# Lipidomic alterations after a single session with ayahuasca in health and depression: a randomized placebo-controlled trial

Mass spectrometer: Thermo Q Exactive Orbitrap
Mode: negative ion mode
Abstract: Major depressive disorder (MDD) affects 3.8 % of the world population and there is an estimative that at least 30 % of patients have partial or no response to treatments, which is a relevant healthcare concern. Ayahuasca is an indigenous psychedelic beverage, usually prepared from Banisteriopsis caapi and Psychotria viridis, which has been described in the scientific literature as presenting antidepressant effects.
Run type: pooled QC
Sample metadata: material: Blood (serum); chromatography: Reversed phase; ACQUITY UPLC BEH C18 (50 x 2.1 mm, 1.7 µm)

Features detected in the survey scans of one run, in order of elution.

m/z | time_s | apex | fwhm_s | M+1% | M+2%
619.3000 | 339 | 9.2e4 | 13 | - | -
223.7983 | 339 | 7.3e4 | 18 | - | -
206.9805 | 340 | 7.8e4 | 13 | - | -
300.2626 | 341 | 7.8e4 | 7 | - | -
616.3259 | 342 | 9.3e4 | 12 | - | -
389.1820 | 342 | 8.5e4 | 13 | - | -
381.3374 | 342 | 9.0e4 | 81 | - | -
215.1652 | 342 | 7.6e4 | 17 | - | -
415.2337 | 343 | 6.9e4 | 6 | - | -
146.9720 | 344 | 1.4e5 | 22 | - | -
301.1657 | 345 | 8.3e4 | 22 | - | -
424.8561 | 345 | 8.8e4 | 11 | - | -
125.0432 | 345 | 8.1e4 | 21 | - | -
176.9809 | 346 | 9.8e4 | 66 | - | -
360.1927 | 346 | 6.5e4 | 5 | - | -
146.9713 | 347 | 1.2e5 | 11 | - | -
141.0921 | 347 | 1.0e5 | 87 | - | -
512.8384 | 347 | 7.3e4 | 14 | - | -
125.9001 | 348 | 1.0e5 | 30 | - | -
451.8752 | 348 | 6.5e4 | 15 | - | -
255.9607 | 348 | 8.1e4 | 11 | - | -
142.0121 | 348 | 7.8e4 | 12 | - | -
418.9132 | 348 | 7.0e4 | 4 | - | -
465.3421 | 349 | 1.5e5 | 21 | - | -
204.0264 | 349 | 1.2e5 | 38 | - | -
131.0614 | 349 | 1.0e5 | 27 | - | -
523.2564 | 349 | 9.8e4 | 6 | - | -
359.2075 | 349 | 8.2e4 | 4 | - | -
149.0606 | 349 | 7.3e4 | 8 | - | -
217.0200 | 349 | 7.0e4 | 3 | - | -
141.0263 | 349 | 6.7e4 | 41 | - | -
469.3109 | 349 | 6.6e4 | 10 | - | -
291.0076 | 349 | 6.4e4 | 13 | - | -
421.2993 | 350 | 1.1e5 | 5 | - | -
433.9553 | 350 | 1.0e5 | 146 | - | -
447.2707 | 350 | 9.6e4 | 4 | - | -
215.1652 | 350 | 8.6e4 | 18 | - | -
127.0765 | 350 | 7.7e4 | 8 | - | -
347.8782 | 350 | 7.6e4 | 58 | - | -
597.2178 | 350 | 7.0e4 | 36 | - | -
689.5578 | 350 | 1.2e5 | 6 | - | -
197.0821 | 350 | 6.9e4 | 6 | - | -
173.0455 | 350 | 6.6e4 | 13 | - | -
216.9172 | 351 | 1.5e5 | 15 | - | -
393.9045 | 351 | 1.3e5 | 12 | - | -
218.9633 | 351 | 8.6e4 | 22 | - | -
381.0325 | 351 | 7.1e4 | 13 | - | -
445.2435 | 351 | 7.0e4 | 12 | - | -
225.1495 | 351 | 7.0e4 | 40 | - | -
154.9506 | 351 | 6.7e4 | 8 | - | -
146.9184 | 351 | 6.7e4 | 37 | - | -
355.0106 | 352 | 1.1e5 | 26 | - | -
257.2395 | 352 | 9.1e4 | 81 | - | -
372.8656 | 352 | 7.8e4 | 34 | - | -
301.0775 | 352 | 7.1e4 | 14 | - | -
298.1565 | 352 | 6.4e4 | 7 | - | -
387.2027 | 353 | 7.3e4 | 24 | - | -
182.9885 | 353 | 7.2e4 | 7 | - | -
300.2626 | 353 | 7.1e4 | 12 | - | -
453.2894 | 353 | 7.9e4 | 3 | - | -
229.1078 | 353 | 6.9e4 | 27 | - | -
183.0331 | 353 | 6.9e4 | 13 | - | -
512.8381 | 353 | 6.8e4 | 4 | - | -
184.0979 | 353 | 6.5e4 | 13 | - | -
331.1763 | 354 | 8.7e4 | 18 | - | -
155.1078 | 355 | 1.1e5 | 26 | - | -
175.0975 | 355 | 7.8e4 | 8 | - | -
290.9060 | 355 | 7.4e4 | 24 | - | -
213.1134 | 356 | 8.6e4 | 16 | - | -
157.9941 | 356 | 7.3e4 | 32 | - | -
219.9991 | 356 | 7.3e4 | 34 | - | -
539.3454 | 356 | 6.7e4 | 7 | - | -
418.9128 | 356 | 6.5e4 | 8 | - | -
141.0114 | 357 | 2.9e5 | 33 | - | -
146.9597 | 357 | 1.4e5 | 10 | - | -
248.0798 | 357 | 1.0e5 | 13 | - | -
572.8048 | 357 | 7.6e4 | 15 | - | -
301.1293 | 357 | 6.8e4 | 6 | - | -
255.1239 | 358 | 6.9e4 | 24 | - | -
197.9631 | 359 | 1.7e5 | 115 | - | -
169.0170 | 359 | 8.1e4 | 58 | - | -
415.3065 | 359 | 1.2e5 | 9 | - | -
356.9769 | 359 | 8.3e4 | 41 | - | -
189.0074 | 359 | 6.7e4 | 18 | - | -
127.0765 | 360 | 7.7e4 | 13 | - | -
253.1445 | 360 | 6.9e4 | 14 | - | -
285.2072 | 361 | 8.8e4 | 29 | - | -
237.9505 | 361 | 7.7e4 | 32 | - | -
230.0281 | 361 | 7.3e4 | 22 | - | -
303.1450 | 361 | 6.5e4 | 13 | - | -
125.8998 | 362 | 9.9e4 | 13 | - | -
286.9510 | 362 | 8.2e4 | 43 | - | -
352.9487 | 362 | 6.8e4 | 5 | - | -
513.3038 | 362 | 6.4e4 | 15 | - | -
188.8976 | 363 | 1.8e5 | 118 | - | -
298.2468 | 363 | 6.4e4 | 10 | - | -
403.1969 | 363 | 6.4e4 | 10 | - | -
541.3231 | 364 | 1.3e5 | 41 | - | -
216.9198 | 364 | 1.2e5 | 13 | - | -
141.0627 | 364 | 1.2e5 | 23 | - | -
